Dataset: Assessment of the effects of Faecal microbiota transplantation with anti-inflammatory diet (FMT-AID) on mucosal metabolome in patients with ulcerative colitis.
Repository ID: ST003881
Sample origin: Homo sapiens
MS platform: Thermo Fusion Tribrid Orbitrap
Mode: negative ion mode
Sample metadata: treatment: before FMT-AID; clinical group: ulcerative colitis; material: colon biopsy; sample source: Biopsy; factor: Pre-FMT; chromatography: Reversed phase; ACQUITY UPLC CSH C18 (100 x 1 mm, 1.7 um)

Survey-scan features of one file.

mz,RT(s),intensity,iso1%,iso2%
132.9983,65,3.2e4,-,-
295.0938,65,2.9e4,-,-
443.0754,65,2.8e4,-,-
298.9106,67,4.9e4,-,-
341.0298,67,4.7e4,-,-
302.0107,67,4.3e4,-,-
261.8054,67,3.7e4,-,-
461.0860,67,3.2e4,-,-
360.9983,67,2.8e4,-,-
243.0276,67,2.4e4,-,-
136.8928,67,2.3e4,-,-
460.9635,67,1.9e4,-,-
245.8104,68,5.2e4,-,-
78.9187,68,2.4e4,-,-
268.9162,68,2.2e4,-,-
369.0360,68,1.7e4,-,-
185.0222,68,1.6e4,-,-
459.0677,70,6.5e4,-,-
152.9958,70,3.2e4,-,-
80.9167,70,2.6e4,-,-
281.0199,70,2.1e4,-,-
271.8270,70,1.7e4,-,-
145.0618,70,1.5e4,-,-
80.9669,70,1.3e4,-,-
298.0182,70,1.2e4,-,-
300.0398,72,1.0e5,-,-
200.9335,72,5.5e4,-,-
362.9865,72,2.4e4,-,-
287.0523,72,1.7e4,-,-
408.9921,72,1.3e4,-,-
226.9496,72,1.3e4,-,-
333.8953,74,2.0e4,-,-
391.0650,74,1.9e4,-,-
164.8394,74,1.6e4,-,-
243.7554,74,1.6e4,-,-
359.8795,74,1.4e4,-,-
315.8848,74,1.4e4,-,-
288.9500,74,1.3e4,-,-
179.8419,74,1.1e4,-,-
406.0666,74,1.1e4,-,-
222.8424,74,9.6e3,-,-
225.8286,74,8.8e3,-,-
155.8656,75,1.2e5,-,-
172.8425,75,2.7e4,-,-
206.8700,75,2.6e4,-,-
174.8396,75,2.6e4,-,-
248.9785,75,2.3e4,-,-
241.7580,75,1.9e4,-,-
361.8765,75,1.7e4,-,-
298.9631,75,1.5e4,-,-
239.7604,75,1.4e4,-,-
209.8084,75,1.4e4,-,-
297.9186,75,1.3e4,-,-
214.8841,75,1.1e4,-,-
188.8660,75,1.0e4,-,-
221.8345,77,8.4e4,-,-
157.8628,77,3.5e4,-,-
89.0154,77,3.3e4,-,-
154.8687,77,2.2e4,-,-
300.0258,77,2.1e4,-,-
208.8670,77,1.6e4,-,-
231.0277,77,9.6e3,-,-
156.9252,79,1.0e5,-,-
190.9730,79,2.8e4,-,-
381.8118,79,2.7e4,-,-
288.9875,79,1.5e4,-,-
290.9452,79,1.2e4,-,-
254.9024,79,1.2e4,-,-
194.9762,79,8.6e3,-,-
257.8114,81,1.1e5,-,-
223.8316,81,6.0e4,-,-
198.9179,81,5.5e4,-,-
252.9054,81,4.2e4,-,-
268.8704,81,2.9e4,-,-
110.9757,81,2.4e4,-,-
275.8896,81,2.3e4,-,-
310.9789,81,1.9e4,-,-
350.9504,81,1.4e4,-,-
172.9856,81,1.2e4,-,-
314.8962,81,1.2e4,-,-
283.8348,81,1.1e4,-,-
198.8883,81,1.1e4,-,-
416.9737,81,9.9e3,-,-
259.8083,83,1.1e5,-,-
159.9652,83,3.1e4,-,-
274.8873,83,2.3e4,-,-
336.8877,83,2.2e4,-,-
318.9967,83,2.1e4,-,-
330.8706,83,1.9e4,-,-
156.8657,83,1.7e4,-,-
270.8675,83,1.3e4,-,-
639.0115,83,9.8e3,-,-
178.9402,83,9.7e3,-,-
284.8429,83,9.3e3,-,-
161.9136,83,9.3e3,-,-
202.9962,83,7.6e3,-,-
259.0146,84,4.4e4,-,-
216.8989,84,3.3e4,-,-
136.9176,84,1.6e4,-,-
278.8992,84,1.5e4,-,-
498.9405,84,1.4e4,-,-
226.9276,84,1.4e4,-,-
176.0564,84,1.1e4,-,-
218.8960,84,1.1e4,-,-
259.0162,86,2.9e4,-,-
231.8633,86,2.1e4,-,-
212.8869,86,1.9e4,-,-
445.8878,86,1.9e4,-,-
369.0433,86,9.1e3,-,-
164.9570,88,4.8e4,-,-
208.9832,88,4.7e4,-,-
89.0262,88,3.4e4,-,-
91.0130,88,2.7e4,-,-
239.9130,88,1.5e4,-,-
270.9540,88,1.5e4,-,-
181.9473,88,1.3e4,-,-
436.9401,88,1.2e4,-,-
260.9252,88,1.1e4,-,-
241.8922,88,1.1e4,-,-
440.9522,88,8.8e3,-,-
419.8646,88,8.4e3,-,-
157.0118,90,5.6e4,-,-
318.9783,90,4.8e4,-,-
208.9536,90,4.5e4,-,-
223.9181,90,4.4e4,-,-
148.9800,90,3.5e4,-,-
217.8834,90,2.9e4,-,-
197.8015,90,2.6e4,-,-
201.0381,90,2.5e4,-,-
347.9108,90,2.5e4,-,-
434.0709,90,1.6e4,-,-
126.9047,90,1.3e4,-,-
249.8661,90,1.3e4,-,-
258.9753,90,1.3e4,-,-
346.9919,90,1.3e4,-,-
225.9152,90,1.2e4,-,-
251.8631,90,1.2e4,-,-
176.0023,90,1.1e4,-,-
170.0459,90,7.9e3,-,-
125.8731,91,4.9e4,-,-
327.0101,91,3.5e4,-,-
218.9825,91,3.2e4,-,-
127.8701,91,3.0e4,-,-
233.9470,91,2.4e4,-,-
114.0195,91,1.5e4,-,-
582.0749,91,1.5e4,-,-
210.9507,91,1.3e4,-,-
286.9707,91,1.2e4,-,-
273.9663,91,1.0e4,-,-
222.8299,93,1.5e4,-,-
404.0268,93,1.4e4,-,-
374.9400,93,1.4e4,-,-
166.0179,93,1.3e4,-,-
215.0674,93,1.2e4,-,-
378.9518,93,1.1e4,-,-
169.9941,93,8.9e3,-,-
197.8136,95,3.6e4,-,-
195.8165,95,3.5e4,-,-
179.8419,95,2.3e4,-,-
227.8945,95,2.3e4,-,-
226.9495,95,2.1e4,-,-
231.9995,95,1.9e4,-,-
224.8270,95,1.6e4,-,-
613.1407,95,1.4e4,-,-
148.9621,95,1.3e4,-,-
159.8600,95,1.2e4,-,-
358.0083,95,1.2e4,-,-
229.0832,95,1.0e4,-,-
156.0302,95,9.6e3,-,-
225.8974,97,7.1e4,-,-
197.8128,97,3.1e4,-,-
140.9303,97,2.4e4,-,-
219.8455,97,2.4e4,-,-
380.0035,97,1.9e4,-,-
197.7785,97,1.8e4,-,-
195.7820,97,1.5e4,-,-
261.0731,97,1.5e4,-,-
273.8740,97,1.4e4,-,-
200.9038,97,1.3e4,-,-
189.8710,97,1.3e4,-,-
229.8744,97,1.2e4,-,-
136.0403,97,7.9e3,-,-
137.8989,97,7.6e3,-,-
217.8657,99,7.6e4,-,-
138.9333,99,6.7e4,-,-
346.0561,99,4.6e4,-,-
197.9024,99,3.0e4,-,-
91.0129,99,3.0e4,-,-
197.8383,99,2.9e4,-,-
294.0292,99,2.5e4,-,-
195.8410,99,2.4e4,-,-
265.8511,99,2.4e4,-,-
256.9966,99,2.3e4,-,-
168.9439,99,1.7e4,-,-
277.7702,99,1.4e4,-,-
199.8099,99,1.4e4,-,-
445.6757,99,1.2e4,-,-
150.0230,99,1.2e4,-,-
199.8995,99,1.1e4,-,-
318.7044,99,1.1e4,-,-
190.8751,99,9.1e3,-,-
258.9938,99,7.3e3,-,-
311.0380,100,1.0e5,12,8
102.9567,100,8.1e4,-,-
197.8023,100,4.3e4,-,-
441.6815,100,3.6e4,-,-
163.8469,100,3.0e4,-,-
195.8067,100,2.7e4,-,-
96.9220,100,2.1e4,-,-
316.7074,100,1.6e4,-,-
254.9523,100,1.6e4,-,-
267.8482,100,1.5e4,-,-
199.8357,100,1.4e4,-,-
146.8667,100,1.4e4,-,-
170.8708,100,1.3e4,-,-
199.8735,100,1.2e4,-,-
469.7127,100,1.1e4,-,-
224.8831,100,1.1e4,-,-
156.9158,100,1.1e4,-,-
165.8440,100,1.0e4,-,-
195.8196,100,9.9e3,-,-
344.0756,100,9.7e3,-,-
176.8843,100,9.4e3,-,-
262.7645,100,8.6e3,-,-
188.9076,100,8.1e3,-,-
260.7675,100,7.6e3,-,-
121.9439,100,7.6e3,-,-
154.8985,102,1.1e5,-,-
215.8686,102,1.1e5,-,-
196.8115,102,9.5e4,12,-
156.8955,102,7.7e4,-,-
217.0831,102,6.6e4,-,-
224.9799,102,3.7e4,-,-
154.9187,102,3.4e4,-,-
174.8872,102,2.6e4,-,-
266.9467,102,2.6e4,-,-
443.6786,102,2.5e4,-,-
152.8837,102,2.4e4,-,-
135.9019,102,2.2e4,-,-
187.8739,102,2.0e4,-,-
162.8423,102,2.0e4,-,-
144.8697,102,1.8e4,-,-
437.6877,102,1.5e4,-,-
222.8860,102,1.5e4,-,-
232.9149,102,1.4e4,-,-
264.9982,102,1.3e4,-,-
293.9821,102,1.3e4,-,-
168.0181,102,1.3e4,-,-
467.7156,102,9.5e3,-,-
127.0400,102,8.3e3,-,-
118.9327,102,8.1e3,-,-
266.9784,102,7.9e3,-,-
439.6845,104,3.9e4,-,-
197.8030,104,3.8e4,-,-
150.8866,104,2.2e4,-,-
202.9979,104,1.3e4,-,-
199.7736,104,1.3e4,-,-
219.8627,104,1.3e4,-,-
256.9495,104,1.3e4,-,-
158.8927,104,1.2e4,-,-
264.1373,104,1.2e4,-,-
240.9748,104,1.1e4,-,-
112.0403,104,1.0e4,-,-
346.1258,104,1.0e4,-,-
273.9963,104,9.9e3,-,-
441.0922,104,9.5e3,-,-
158.8466,104,9.0e3,-,-
302.0664,104,8.7e3,-,-
254.9810,104,8.2e3,-,-
166.9244,106,4.3e4,-,-
161.8499,106,3.5e4,-,-
315.8848,106,2.5e4,-,-
179.8421,106,2.4e4,-,-
185.0569,106,1.4e4,-,-
276.0213,106,1.4e4,-,-
195.8180,106,1.2e4,-,-
135.0451,106,7.9e3,-,-
360.8883,106,7.8e3,-,-
181.9175,106,7.6e3,-,-
177.8601,106,7.3e3,-,-
286.9254,107,5.7e4,-,-
288.9225,107,5.3e4,-,-
281.9051,107,3.2e4,-,-
177.8448,107,3.1e4,-,-
203.8444,107,3.0e4,-,-
104.9537,107,2.8e4,-,-
181.8374,107,1.3e4,-,-
279.7673,107,1.3e4,-,-
241.7935,107,1.2e4,-,-
180.8596,107,9.2e3,-,-
161.8423,107,8.2e3,-,-
90.9958,107,7.8e3,-,-
279.9081,109,1.0e5,-,-
128.0505,109,4.0e4,-,-
248.9785,109,3.8e4,-,-
250.9488,109,3.6e4,-,-
192.9900,109,3.0e4,-,-
119.9469,109,2.2e4,-,-
135.0479,109,1.9e4,-,-
264.9812,109,1.9e4,-,-
187.0030,109,1.8e4,-,-
290.9197,109,1.8e4,-,-
317.8819,109,1.8e4,-,-
237.9359,109,1.8e4,-,-
256.0941,109,1.5e4,-,-
211.8309,109,1.5e4,-,-
250.9756,109,1.4e4,-,-
221.8426,109,1.3e4,-,-
243.9527,109,1.2e4,-,-
275.8799,109,1.1e4,-,-
219.8566,109,1.1e4,-,-
259.9577,109,9.5e3,-,-
188.9999,109,6.7e3,-,-
220.8143,111,8.1e4,-,-
218.8173,111,7.8e4,-,-
225.8460,111,4.2e4,-,-
136.0282,111,4.1e4,-,-
220.8555,111,3.4e4,-,-
181.0367,111,2.9e4,-,-
222.8114,111,2.7e4,-,-
92.0253,111,2.7e4,-,-
252.9458,111,2.5e4,-,-
185.8751,111,2.3e4,-,-
234.9566,111,1.7e4,-,-
257.9607,111,1.6e4,-,-
227.9049,111,1.4e4,-,-
261.8135,111,1.1e4,-,-
260.9775,111,1.1e4,-,-
300.9028,111,8.0e3,-,-
259.8164,113,8.4e4,-,-
247.9646,113,5.9e4,-,-
254.8974,113,4.8e4,-,-
290.9291,113,4.0e4,-,-
286.8817,113,2.6e4,-,-
249.9616,113,2.1e4,-,-
238.0254,113,1.9e4,-,-
258.8191,113,1.7e4,-,-
253.8270,113,1.7e4,-,-
294.9232,113,1.6e4,-,-
256.8221,113,1.5e4,-,-
122.8940,113,1.3e4,-,-
331.0017,113,1.2e4,-,-
294.8682,113,1.2e4,-,-
344.0146,113,1.1e4,-,-
298.9058,113,1.1e4,-,-
190.9906,113,9.6e3,-,-
252.9003,114,7.1e4,-,-
128.0324,114,6.0e4,-,-
348.0183,114,5.7e4,-,-
128.0319,114,5.6e4,-,-
128.0376,114,4.3e4,-,-
262.9291,114,2.3e4,-,-
348.8883,114,2.1e4,-,-
350.0154,114,1.8e4,-,-
128.0298,114,1.5e4,-,-
350.8852,114,1.4e4,-,-
253.9816,114,1.3e4,-,-
85.0293,114,8.6e3,-,-
214.9882,116,1.0e5,-,-
111.0086,116,7.3e4,-,-
247.9943,116,5.8e4,-,-
375.0260,116,5.7e4,-,-
246.9346,116,3.4e4,-,-
210.0174,116,3.3e4,-,-
217.0160,116,2.3e4,-,-
337.0188,116,1.4e4,-,-
191.0249,116,1.3e4,-,-
228.8460,116,1.2e4,-,-
74.0246,116,1.2e4,-,-
315.9519,116,9.6e3,-,-
312.9115,116,9.4e3,-,-
409.0180,116,8.9e3,-,-
227.9606,118,1.2e5,-,-
128.0506,118,5.9e4,-,-
358.0471,118,5.2e4,-,-
247.9848,118,4.3e4,-,-
216.9853,118,3.6e4,-,-
342.0444,118,2.8e4,-,-
347.0475,118,2.1e4,-,-
267.9533,118,2.0e4,-,-
315.0499,118,2.0e4,-,-
441.0842,118,1.7e4,-,-
286.0560,118,1.7e4,-,-
372.9740,118,1.6e4,-,-
135.0351,118,1.6e4,-,-
128.0235,118,1.5e4,-,-
443.1362,118,1.5e4,-,-
248.9316,118,1.3e4,-,-
228.9607,118,1.2e4,-,-
88.0120,118,1.0e4,-,-
424.0676,118,1.0e4,-,-
393.0618,118,1.0e4,-,-
191.0146,118,9.9e3,-,-
350.0624,118,9.6e3,-,-
213.0129,120,4.9e4,-,-
272.9579,120,4.9e4,-,-
90.9939,120,3.4e4,-,-
128.0389,120,2.8e4,-,-
203.0187,120,2.5e4,-,-
234.0599,120,1.5e4,-,-
